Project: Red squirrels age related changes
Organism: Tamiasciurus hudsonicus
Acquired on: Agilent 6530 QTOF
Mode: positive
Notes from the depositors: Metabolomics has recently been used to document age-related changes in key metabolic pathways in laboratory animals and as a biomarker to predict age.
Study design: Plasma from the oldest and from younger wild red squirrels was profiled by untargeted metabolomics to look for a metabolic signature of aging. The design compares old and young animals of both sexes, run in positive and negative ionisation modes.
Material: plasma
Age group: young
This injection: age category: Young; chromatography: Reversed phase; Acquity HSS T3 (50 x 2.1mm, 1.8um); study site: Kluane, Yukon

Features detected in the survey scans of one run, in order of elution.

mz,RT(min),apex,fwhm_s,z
814.539,24.07,2.9e3,2,-
845.511,24.07,2.0e3,7,-
757.039,24.08,4.0e3,4,-
741.533,24.08,2.8e3,5,-
807.513,24.08,2.8e3,2,-
742.526,24.08,2.4e3,3,2
749.037,24.08,2.3e3,5,2
758.029,24.08,2.1e3,5,-
797.494,24.08,1.9e3,6,-
725.038,24.08,1.7e3,3,-
728.556,24.09,6.6e3,5,1
381.251,24.09,6.6e3,5,2
776.577,24.09,6.0e3,5,-
399.764,24.09,5.3e3,5,2
379.252,24.09,5.1e3,6,2
730.534,24.09,4.9e3,5,2
392.764,24.09,2.7e3,5,2
723.877,24.09,2.6e3,4,-
759.547,24.09,2.4e3,5,-
373.264,24.09,2.1e3,4,-
759.030,24.09,2.0e3,5,-
482.037,24.09,2.0e3,4,3
760.529,24.09,1.8e3,6,-
397.261,24.10,3.4e3,6,-
796.508,24.10,2.6e3,5,-
751.534,24.10,2.2e3,6,2
729.031,24.10,2.1e3,4,1
373.260,24.10,2.0e3,6,2
799.511,24.11,8.7e3,6,1
788.525,24.11,4.9e3,5,-
795.513,24.11,3.0e3,6,2
399.264,24.11,1.7e3,5,-
786.038,24.12,2.6e3,5,2
795.024,24.12,2.0e3,4,-
787.037,24.12,1.7e3,2,-
783.525,24.12,5.3e3,3,1
434.760,24.12,4.7e3,4,-
846.547,24.12,2.5e3,3,-
305.020,24.13,1.9e3,13,-
403.756,24.14,4.4e3,4,2
777.047,24.14,2.8e3,3,2
639.263,24.14,2.1e3,3,1
583.399,24.14,2.0e3,5,-
923.012,24.14,2.0e3,123,-
896.764,24.14,1.9e3,4,1
577.253,24.14,1.7e3,2,-
526.331,24.14,1.6e3,5,-
886.508,24.15,5.8e3,3,1
774.042,24.15,5.1e3,3,2
896.536,24.15,4.7e3,3,-
908.495,24.15,4.1e3,4,1
890.519,24.15,3.3e3,4,1
898.494,24.15,2.5e3,5,1
900.471,24.15,1.6e3,3,1
432.750,24.16,3.8e3,4,2
430.748,24.16,3.2e3,3,2
947.498,24.16,3.1e3,4,1
783.029,24.16,2.7e3,4,1
859.518,24.16,2.1e3,4,2
880.500,24.16,1.8e3,3,-
464.317,24.16,1.7e3,5,-
825.542,24.17,8.0e3,2,2
615.263,24.17,7.0e3,4,1
431.749,24.17,6.4e3,4,2
361.167,24.17,4.3e3,4,1
834.531,24.17,4.3e3,3,2
815.536,24.17,2.1e3,9,2
813.541,24.17,5.0e3,3,2
804.042,24.17,4.9e3,3,-
391.755,24.17,4.1e3,3,2
816.541,24.17,4.1e3,4,1
764.530,24.17,4.1e3,5,1
810.019,24.17,3.6e3,3,-
836.518,24.17,2.3e3,3,-
824.026,24.17,1.9e3,7,1
795.033,24.17,1.9e3,4,2
800.534,24.18,8.0e3,3,2
285.132,24.18,3.0e3,9,-
770.028,24.18,2.0e3,4,-
337.164,24.19,4.6e3,9,-
760.558,24.21,2.5e3,5,-
797.521,24.22,7.7e3,4,2
796.525,24.22,2.8e3,5,2
785.012,24.22,5.7e3,6,1
786.558,24.22,3.2e3,4,-
740.530,24.23,7.1e3,4,1
407.740,24.23,5.8e3,7,2
419.253,24.23,4.1e3,9,-
714.509,24.23,3.2e3,5,1
768.025,24.23,1.7e3,5,-
335.154,24.24,4.0e3,7,-
405.742,24.24,3.9e3,7,2
762.532,24.24,3.3e3,5,-
810.027,24.24,2.8e3,8,-
389.756,24.24,2.2e3,4,-
339.165,24.24,1.9e3,9,-
762.044,24.24,1.9e3,6,-
802.563,24.25,4.1e3,3,-
840.510,24.25,3.5e3,8,1
793.033,24.25,2.2e3,13,-
